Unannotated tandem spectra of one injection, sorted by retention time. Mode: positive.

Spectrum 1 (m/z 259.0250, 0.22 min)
{"mz": [184.073, 124.999, 104.108, 166.063, 98.983, 126.006, 157.027],
 "intensity": [100, 89, 23, 21, 18, 10, 5]}

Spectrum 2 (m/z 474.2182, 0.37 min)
{"mz": [132.102, 86.097, 133.105, 145.051, 163.059, 127.041, 353.096],
 "intensity": [100, 22, 10, 8, 4, 4, 3]}

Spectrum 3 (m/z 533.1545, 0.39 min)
{"mz": [362.097, 272.065, 353.091, 191.040, 200.044, 281.070, 182.033, 263.060, 321.050, 344.087, 279.038, 261.030, 363.060, 332.087, 363.094, 381.069, 161.028, 302.076, 354.089],
 "intensity": [100, 46, 46, 38, 28, 25, 24, 23, 13, 10, 7, 7, 6, 6, 6, 5, 4, 4, 3]}

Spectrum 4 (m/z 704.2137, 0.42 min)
{"mz": [365.105, 362.097, 163.060, 366.108, 325.113, 353.092, 145.049],
 "intensity": [100, 28, 11, 6, 4, 4, 4]}

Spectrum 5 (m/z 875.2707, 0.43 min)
{"mz": [362.096, 533.153, 363.100, 533.654, 353.091, 364.094],
 "intensity": [100, 15, 10, 6, 5, 3]}

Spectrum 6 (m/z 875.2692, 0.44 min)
{"mz": [362.097, 533.153, 363.099, 353.092, 533.657],
 "intensity": [100, 10, 9, 4, 4]}

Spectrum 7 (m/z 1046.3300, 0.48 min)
{"mz": [362.097, 533.155, 533.658, 365.107, 363.099, 325.113, 534.156, 343.122, 364.091],
 "intensity": [100, 41, 21, 19, 8, 6, 4, 4, 3]}

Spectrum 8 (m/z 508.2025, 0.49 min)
{"mz": [120.081, 166.086, 365.105, 163.061, 121.085, 264.077, 182.037, 204.084, 149.061, 85.028, 103.056],
 "intensity": [100, 60, 16, 10, 5, 4, 4, 4, 4, 3, 3]}

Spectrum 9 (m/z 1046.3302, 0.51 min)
{"mz": [362.097, 533.154, 365.105, 533.655, 534.160, 363.101, 325.112, 364.089, 163.058, 343.121],
 "intensity": [100, 50, 22, 22, 12, 9, 5, 5, 5, 4]}

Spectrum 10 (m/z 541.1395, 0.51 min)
{"mz": [277.000, 397.043, 379.036, 361.070, 279.000, 295.020, 234.995, 216.978, 337.019, 198.970, 145.050, 307.022, 288.998, 319.013, 399.037, 275.011, 85.031, 138.056, 81.038, 99.044, 290.019, 301.061, 259.044, 277.993, 222.975, 223.057, 91.041, 173.974, 229.982, 365.108, 337.110, 457.060, 144.956, 163.068, 253.054, 398.046],
 "intensity": [100, 56, 46, 26, 18, 18, 16, 12, 12, 12, 12, 10, 10, 10, 10, 10, 9, 8, 8, 8, 8, 8, 7, 7, 7, 7, 7, 7, 7, 7, 6, 6, 6, 6, 6, 6]}

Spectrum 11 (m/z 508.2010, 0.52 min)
{"mz": [120.081, 166.086, 365.108, 149.058, 264.065, 145.052, 121.082, 167.085, 255.087, 150.060, 163.059, 204.082, 182.031, 272.061],
 "intensity": [100, 65, 23, 12, 7, 5, 5, 4, 4, 4, 3, 3, 3, 3]}

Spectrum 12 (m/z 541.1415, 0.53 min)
{"mz": [277.000, 397.045, 379.023, 275.001, 295.009, 398.050, 91.037, 337.014, 216.975, 234.990, 198.967, 365.101, 370.082, 366.114, 340.069, 192.975, 163.060, 289.008, 439.072, 184.024, 219.007, 415.053, 232.987, 400.052, 272.040, 279.989, 252.997, 199.007, 174.965, 371.082, 349.029, 338.026, 339.024, 145.048, 211.029, 321.054],
 "intensity": [100, 41, 18, 17, 16, 16, 16, 15, 11, 11, 11, 10, 10, 10, 9, 8, 8, 8, 8, 7, 7, 7, 7, 6, 6, 6, 6, 6, 6, 5, 5, 5, 5, 5, 5, 5]}

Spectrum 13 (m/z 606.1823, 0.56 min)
{"mz": [362.096, 435.127, 264.071, 353.091, 272.064, 191.038, 281.071, 365.104, 263.062, 200.044, 363.098, 345.099, 182.040, 251.062, 441.096, 366.103, 483.096, 319.118, 252.060, 273.048, 191.170, 323.082, 91.039, 427.148, 261.028, 255.061, 267.112, 293.066, 145.043, 381.075, 423.077, 337.063, 221.046, 278.011, 273.071, 344.074],
 "intensity": [100, 46, 38, 38, 30, 27, 24, 20, 13, 12, 10, 8, 7, 6, 6, 6, 6, 6, 6, 6, 5, 5, 5, 5, 5, 5, 5, 5, 5, 5, 5, 4, 4, 4, 4, 4]}

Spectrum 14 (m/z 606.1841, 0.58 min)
{"mz": [362.092, 435.125, 353.090, 264.069, 281.069, 191.039, 365.101, 182.036, 242.052, 200.046, 272.067, 261.033, 282.076, 263.053, 234.070, 265.074, 255.065, 193.039, 183.045, 279.042, 175.040, 201.020, 323.086, 241.050, 123.023, 325.065, 203.036, 325.028, 484.126, 219.020, 363.101, 436.136, 243.042, 273.019],
 "intensity": [100, 59, 31, 24, 24, 16, 15, 11, 10, 10, 10, 9, 9, 9, 8, 8, 8, 8, 7, 7, 7, 7, 7, 7, 6, 6, 6, 6, 6, 5, 5, 5, 5, 5]}

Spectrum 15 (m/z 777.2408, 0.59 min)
{"mz": [435.125, 362.095, 436.131, 433.020, 337.018, 435.014, 426.121, 353.093, 397.055, 363.093, 163.059, 277.004, 281.069, 264.068, 272.070, 365.114, 191.038, 288.999, 435.065, 434.019, 405.068, 398.048, 254.052, 608.125, 739.143, 364.092, 265.076, 354.075, 525.119, 302.067, 204.940, 200.046, 439.039, 619.117],
 "intensity": [100, 96, 24, 17, 16, 14, 12, 11, 10, 8, 7, 7, 6, 6, 6, 5, 5, 5, 5, 4, 4, 4, 4, 4, 4, 4, 4, 4, 4, 4, 3, 3, 3, 3]}

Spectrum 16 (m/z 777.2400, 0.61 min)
{"mz": [435.127, 362.098, 397.040, 433.025, 435.019, 353.092, 436.129, 272.063, 277.003, 273.073, 295.010, 363.096, 264.069, 338.015, 434.020, 337.023, 263.072, 415.053, 354.104, 364.090, 365.101, 379.031, 437.118, 336.091, 174.971, 381.062, 467.118, 163.059, 251.939, 115.034, 276.008, 438.058],
 "intensity": [100, 88, 27, 21, 16, 15, 11, 11, 11, 10, 9, 9, 8, 7, 7, 7, 7, 6, 5, 5, 5, 5, 5, 4, 4, 4, 4, 4, 4, 4, 4, 3]}

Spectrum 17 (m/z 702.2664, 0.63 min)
{"mz": [362.097, 163.060, 365.105, 353.092, 145.050, 325.114, 363.100, 272.065, 281.070, 344.087, 263.060],
 "intensity": [100, 30, 21, 20, 11, 11, 9, 7, 4, 4, 3]}

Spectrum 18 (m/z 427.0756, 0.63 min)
{"mz": [279.039, 261.027, 237.028, 321.052, 170.996, 201.007, 195.018, 219.017, 255.039, 262.026, 177.006, 185.015, 213.007, 123.125, 189.001, 203.010, 116.985, 183.005, 173.021, 174.003, 202.014, 207.028, 174.987, 204.022, 297.046, 231.015, 124.990, 219.080, 280.039, 143.000, 140.982, 201.080, 169.005, 225.010, 194.993, 248.011],
 "intensity": [100, 26, 22, 20, 15, 13, 12, 11, 9, 8, 7, 7, 7, 7, 7, 7, 6, 6, 6, 6, 6, 6, 6, 6, 5, 5, 5, 5, 5, 5, 5, 5, 5, 5, 5, 5]}

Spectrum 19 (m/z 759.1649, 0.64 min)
{"mz": [483.101, 321.046, 435.058, 603.148, 417.047, 279.036, 604.141, 261.026, 484.101, 419.040, 280.050, 605.160, 272.069, 418.047, 436.055, 365.101, 531.566, 163.057, 359.011, 147.107, 606.148, 380.913, 545.628, 534.593, 255.034, 465.027, 194.978, 362.101, 530.106],
 "intensity": [100, 56, 47, 39, 35, 31, 22, 18, 15, 15, 9, 8, 8, 7, 6, 6, 6, 6, 6, 5, 5, 5, 5, 5, 5, 5, 5, 4, 4]}

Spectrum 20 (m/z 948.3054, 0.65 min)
{"mz": [435.124, 362.096, 606.188, 436.128, 606.678, 365.107, 533.666, 607.191, 374.093, 264.066, 603.153, 325.265, 385.060, 566.559, 364.087, 345.105, 367.110, 564.021],
 "intensity": [100, 40, 15, 11, 10, 7, 5, 5, 5, 4, 4, 4, 3, 3, 3, 3, 3, 3]}

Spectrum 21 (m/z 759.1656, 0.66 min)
{"mz": [483.105, 321.051, 435.056, 279.040, 603.145, 417.044, 261.024, 484.105, 280.040, 437.060, 604.143, 419.044, 322.053, 262.035, 393.068, 418.049, 436.071, 363.106, 163.058, 313.067, 622.054, 441.096, 221.043, 206.004, 281.065, 362.094, 416.015, 436.119, 357.109, 467.013, 309.115, 389.056, 605.164],
 "intensity": [100, 67, 48, 43, 40, 30, 25, 24, 16, 15, 15, 12, 11, 9, 9, 8, 8, 7, 7, 6, 6, 6, 6, 5, 5, 5, 5, 5, 5, 5, 4, 4, 4]}

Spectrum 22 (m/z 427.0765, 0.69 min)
{"mz": [279.037, 261.029, 219.019, 185.011, 237.028, 321.045, 203.020, 191.040, 201.007, 280.044, 182.029, 171.003, 262.039, 189.003, 242.053, 365.107, 179.012, 251.058, 161.009, 177.014, 153.006, 142.998, 194.993, 204.030, 143.041, 281.239, 158.992],
 "intensity": [100, 65, 26, 17, 15, 14, 14, 13, 13, 13, 11, 11, 9, 8, 8, 8, 7, 7, 7, 6, 6, 6, 6, 6, 5, 5, 5]}

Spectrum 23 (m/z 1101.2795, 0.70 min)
{"mz": [603.147, 759.159, 483.103, 435.054, 417.047, 761.164, 365.105, 760.161, 604.153, 663.167, 723.174, 321.057, 419.037, 418.051, 603.270, 425.090, 543.119, 435.109, 831.624, 366.145, 434.013, 762.178, 325.124, 724.217, 279.039, 615.555, 513.192, 525.111, 647.167, 381.073, 823.099, 523.994],
 "intensity": [100, 67, 31, 31, 29, 23, 22, 18, 17, 14, 12, 11, 8, 8, 8, 7, 6, 6, 6, 6, 5, 5, 5, 5, 5, 5, 5, 5, 5, 4, 4, 4]}

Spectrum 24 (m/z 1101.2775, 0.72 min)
{"mz": [603.148, 759.165, 435.058, 417.048, 483.100, 761.161, 723.181, 365.105, 604.145, 760.159, 366.111, 343.125, 724.182, 543.121, 436.055, 603.299, 638.034, 391.042, 484.108, 566.582, 501.122, 605.146, 664.162, 418.059, 604.203, 695.058, 827.170],
 "intensity": [100, 46, 34, 33, 32, 31, 30, 19, 19, 19, 14, 12, 12, 9, 9, 8, 8, 8, 7, 7, 7, 7, 7, 7, 7, 5, 5]}

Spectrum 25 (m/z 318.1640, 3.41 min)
{"mz": [181.038, 252.095, 207.055, 189.052, 278.946, 175.985, 222.998, 246.957, 223.021, 187.026, 204.079, 316.171, 228.931, 291.918, 243.905, 278.106, 206.090, 233.065, 275.149, 259.079, 192.962],
 "intensity": [100, 99, 84, 69, 66, 62, 60, 60, 59, 57, 57, 57, 53, 52, 51, 51, 50, 49, 48, 47, 45]}

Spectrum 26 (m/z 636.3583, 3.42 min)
{"mz": [420.231, 110.072, 252.110, 448.229, 420.727, 205.120, 183.148, 588.348, 363.205, 208.108, 294.181, 393.213, 469.259, 211.143, 560.358, 209.090, 181.096, 322.178, 627.348, 468.754, 334.191, 169.132, 525.299, 392.225, 379.170, 415.252, 511.802, 421.233, 365.220, 323.177, 627.857, 449.231, 207.095, 180.113, 412.216, 363.705],
 "intensity": [100, 56, 50, 49, 44, 44, 43, 42, 41, 39, 38, 36, 31, 28, 25, 25, 25, 24, 24, 23, 22, 21, 20, 20, 20, 18, 18, 18, 18, 16, 16, 14, 14, 14, 14, 14]}

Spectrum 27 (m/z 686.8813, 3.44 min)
{"mz": [230.113, 183.149, 365.204, 119.082, 211.143, 282.178, 448.227, 365.704, 195.077, 379.168, 519.267, 252.111, 110.071, 414.228, 572.829, 470.273, 325.188, 334.183, 456.280, 413.733, 572.332, 478.295, 202.120, 298.181, 351.207, 205.113, 308.189, 405.226, 399.734, 658.366, 462.247, 231.114, 415.263, 212.102, 514.292, 168.064],
 "intensity": [100, 62, 56, 50, 50, 46, 43, 41, 41, 38, 35, 29, 28, 26, 25, 25, 25, 23, 22, 22, 21, 20, 19, 19, 18, 17, 17, 17, 16, 15, 14, 14, 14, 13, 13, 12]}

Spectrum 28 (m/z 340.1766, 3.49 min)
{"mz": [255.972, 263.078, 240.110, 159.010, 129.065, 86.101, 149.012, 316.178, 163.033, 222.916, 321.199, 182.999, 236.987, 191.028, 271.091, 156.004, 155.013, 242.955, 272.968, 173.014, 191.081],
 "intensity": [100, 98, 83, 82, 76, 74, 72, 72, 71, 69, 68, 67, 66, 65, 65, 62, 60, 60, 60, 57, 57]}

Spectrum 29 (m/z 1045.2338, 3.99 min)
{"mz": [243.107, 372.149, 426.232, 280.160, 197.132, 485.238, 863.484, 252.110, 644.836, 226.082, 298.175, 701.384, 784.948, 785.443, 572.325, 205.120, 701.878, 931.498, 825.443, 598.320, 448.236, 183.151, 862.476, 415.259, 783.903, 230.117, 132.075, 783.419, 939.536, 110.071, 373.151, 1045.225, 464.223, 261.122, 581.299, 691.342],
 "intensity": [100, 98, 46, 45, 43, 43, 41, 39, 34, 33, 33, 32, 32, 31, 31, 30, 30, 29, 29, 27, 27, 26, 25, 25, 24, 23, 22, 22, 22, 21, 21, 20, 20, 20, 20, 19]}

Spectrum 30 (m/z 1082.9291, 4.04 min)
{"mz": [784.950, 448.231, 839.441, 572.835, 598.320, 211.143, 169.134, 485.236, 426.233, 230.112, 298.172, 666.366, 356.191, 464.227, 839.950, 863.487, 729.406, 757.924, 1014.893, 939.526, 862.486, 691.348, 1043.552, 758.918, 1052.065, 701.884, 205.117, 782.909, 711.404, 572.335, 589.304, 785.451, 701.377, 1053.060, 637.356, 1043.063],
 "intensity": [100, 88, 79, 73, 72, 71, 65, 65, 61, 60, 60, 57, 57, 54, 54, 53, 53, 49, 49, 49, 48, 46, 45, 44, 44, 43, 42, 42, 42, 41, 39, 39, 38, 37, 37, 37]}

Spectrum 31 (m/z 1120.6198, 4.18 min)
{"mz": [862.478, 199.179, 784.945, 785.442, 426.234, 598.316, 197.129, 298.176, 572.329, 280.164, 1120.615, 415.253, 341.224, 711.397, 666.360, 372.154, 729.407, 1109.105, 469.277, 863.483, 485.232, 757.924, 464.224, 183.149, 169.135, 895.999, 230.114, 243.109, 824.490, 448.235, 581.292, 896.996, 896.490, 358.243, 814.457, 933.517],
 "intensity": [100, 86, 83, 80, 78, 74, 68, 67, 66, 65, 64, 54, 54, 50, 50, 49, 49, 44, 43, 41, 40, 40, 40, 39, 39, 39, 38, 38, 38, 38, 37, 36, 36, 36, 35, 35]}

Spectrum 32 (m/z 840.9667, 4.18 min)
{"mz": [280.165, 205.118, 199.179, 227.177, 729.401, 448.227, 572.329, 282.181, 169.136, 243.109, 252.109, 519.261, 711.402, 572.826, 372.154, 281.168, 298.175, 230.117, 814.459, 365.206, 485.232, 598.322, 211.144, 577.301, 470.274, 197.129, 334.184, 183.152, 214.154, 405.221, 414.237, 615.363, 365.704, 712.411, 824.498, 212.103],
 "intensity": [100, 83, 78, 59, 58, 56, 50, 43, 42, 39, 38, 36, 35, 33, 32, 32, 31, 31, 30, 29, 29, 29, 28, 26, 26, 26, 25, 24, 23, 23, 23, 23, 23, 21, 21, 21]}

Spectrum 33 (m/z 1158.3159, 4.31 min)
{"mz": [227.176, 1143.653, 199.180, 1158.316, 862.477, 1144.656, 784.946, 426.235, 952.533, 785.445, 340.261, 415.255, 863.479, 448.229, 785.944, 454.303, 711.400, 953.026, 298.176, 572.328, 1145.657, 824.486, 729.401, 666.355, 252.108, 694.374, 933.514, 572.832, 485.237, 228.179, 712.401, 408.225, 871.501, 169.134, 197.128, 814.458],
 "intensity": [100, 76, 66, 55, 53, 49, 42, 37, 30, 29, 29, 29, 26, 25, 25, 25, 25, 24, 24, 22, 20, 19, 19, 19, 19, 18, 18, 18, 17, 17, 17, 16, 16, 16, 16, 16]}

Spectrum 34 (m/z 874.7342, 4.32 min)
{"mz": [227.175, 199.181, 205.119, 183.150, 211.145, 243.110, 729.405, 415.253, 230.115, 110.072, 365.201, 169.136, 200.181, 871.003, 280.163, 485.234, 341.217, 862.468, 448.236, 581.294, 228.175, 226.082, 712.424, 86.096, 874.737, 334.185, 372.149, 572.330, 298.177, 711.393, 340.258, 701.390, 464.221, 519.270, 282.183, 469.272],
 "intensity": [100, 80, 48, 40, 38, 35, 31, 28, 27, 26, 24, 23, 23, 21, 21, 20, 20, 18, 18, 18, 18, 17, 17, 16, 16, 16, 16, 16, 15, 15, 15, 14, 14, 14, 14, 13]}

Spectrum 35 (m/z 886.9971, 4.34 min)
{"mz": [298.211, 185.128, 280.167, 729.402, 205.118, 183.150, 448.230, 426.237, 252.109, 211.144, 519.268, 230.115, 572.833, 862.475, 298.175, 157.133, 282.180, 572.324, 169.133, 577.312, 136.077, 365.207, 598.314, 615.365, 740.377, 470.271, 850.484, 299.216, 197.128, 730.416, 379.171, 372.150, 863.478, 456.278, 408.224, 308.177],
 "intensity": [100, 95, 66, 60, 51, 47, 42, 39, 33, 33, 32, 31, 30, 30, 29, 28, 28, 27, 26, 25, 25, 24, 23, 23, 23, 21, 21, 21, 20, 20, 19, 19, 19, 18, 18, 18]}

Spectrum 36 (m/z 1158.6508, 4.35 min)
{"mz": [227.175, 199.182, 1143.650, 785.443, 784.936, 1144.654, 426.233, 785.940, 711.404, 1158.654, 862.475, 340.263, 197.127, 824.484, 211.147, 863.477, 598.318, 415.257, 871.506, 1145.650, 573.343, 691.344, 953.034, 252.112, 280.166, 937.575, 814.458, 686.886, 169.134, 379.173, 814.970, 372.149, 408.224, 729.404, 807.473, 200.186],
 "intensity": [100, 67, 63, 44, 36, 35, 28, 28, 27, 26, 25, 23, 23, 23, 21, 21, 20, 20, 19, 19, 18, 18, 17, 17, 16, 16, 16, 16, 16, 15, 15, 15, 15, 15, 15, 14]}

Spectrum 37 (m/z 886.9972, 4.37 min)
{"mz": [185.127, 298.211, 205.115, 298.177, 183.148, 280.164, 863.486, 157.134, 282.181, 211.144, 862.478, 426.239, 413.739, 448.227, 159.112, 136.076, 666.350, 658.370, 519.271, 572.835, 485.239, 572.332, 230.114, 598.312, 729.402, 740.377, 804.423, 415.250, 578.264, 341.218, 252.112, 372.149, 615.374, 169.132, 461.249, 334.187],
 "intensity": [100, 97, 57, 55, 53, 46, 46, 41, 39, 39, 37, 36, 34, 31, 30, 29, 27, 26, 25, 25, 23, 23, 22, 22, 22, 21, 21, 21, 20, 20, 20, 19, 19, 19, 18, 18]}

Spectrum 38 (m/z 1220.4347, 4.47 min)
{"mz": [1143.652, 197.128, 1144.660, 199.144, 862.475, 171.149, 604.332, 211.142, 816.478, 604.842, 1010.587, 784.935, 729.400, 408.228, 426.239, 660.869, 703.407, 415.258, 280.167, 261.121, 666.357, 933.512, 572.829, 325.186, 396.228, 785.433, 509.311, 169.133, 568.815, 470.274, 252.108, 686.887, 448.234, 622.387, 282.181, 785.943],
 "intensity": [100, 55, 53, 53, 52, 45, 41, 33, 30, 30, 29, 29, 27, 27, 27, 26, 26, 26, 26, 26, 25, 25, 25, 24, 24, 24, 23, 21, 20, 20, 20, 19, 19, 18, 18, 18]}

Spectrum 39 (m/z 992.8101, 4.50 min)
{"mz": [280.164, 572.327, 197.127, 426.233, 205.120, 509.305, 252.111, 325.188, 230.115, 183.149, 729.404, 298.173, 721.455, 495.290, 396.222, 862.469, 608.380, 933.505, 365.207, 464.225, 136.074, 573.335, 448.227, 730.409, 169.134, 519.267, 862.505, 211.145, 258.108, 101.072, 939.539, 424.260, 834.539, 615.364, 622.394, 659.890],
 "intensity": [100, 97, 95, 90, 84, 83, 79, 74, 69, 67, 67, 66, 66, 65, 63, 61, 56, 55, 54, 54, 53, 53, 52, 51, 49, 48, 46, 43, 43, 43, 42, 42, 41, 40, 37, 37]}

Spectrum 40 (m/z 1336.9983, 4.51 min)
{"mz": [1337.002, 566.324, 665.401, 666.394, 211.146, 354.178, 467.264, 453.240, 552.312, 339.201, 448.231, 226.117, 738.925, 739.416, 1143.649, 637.398, 325.191, 553.323, 321.195, 426.237, 183.150, 678.409, 1145.642, 425.262, 993.586, 535.282, 862.472, 468.263, 455.253, 549.297, 1005.024, 572.832, 712.417, 933.521, 667.399, 481.310],
 "intensity": [100, 54, 34, 30, 27, 27, 27, 26, 26, 25, 23, 21, 20, 18, 18, 17, 17, 16, 13, 13, 13, 12, 12, 12, 12, 12, 12, 12, 11, 11, 11, 11, 11, 11, 11, 10]}

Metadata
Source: Homo sapiens
Mass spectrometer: maXis
This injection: method: positive ESI, C18 RP-UPLC, maXis Impact, 5 uL injection; extract: methanol-water (4:1); material: breast milk; clinical group: healthy
Keywords: breast milk, GNPS, SEED CMI
MassIVE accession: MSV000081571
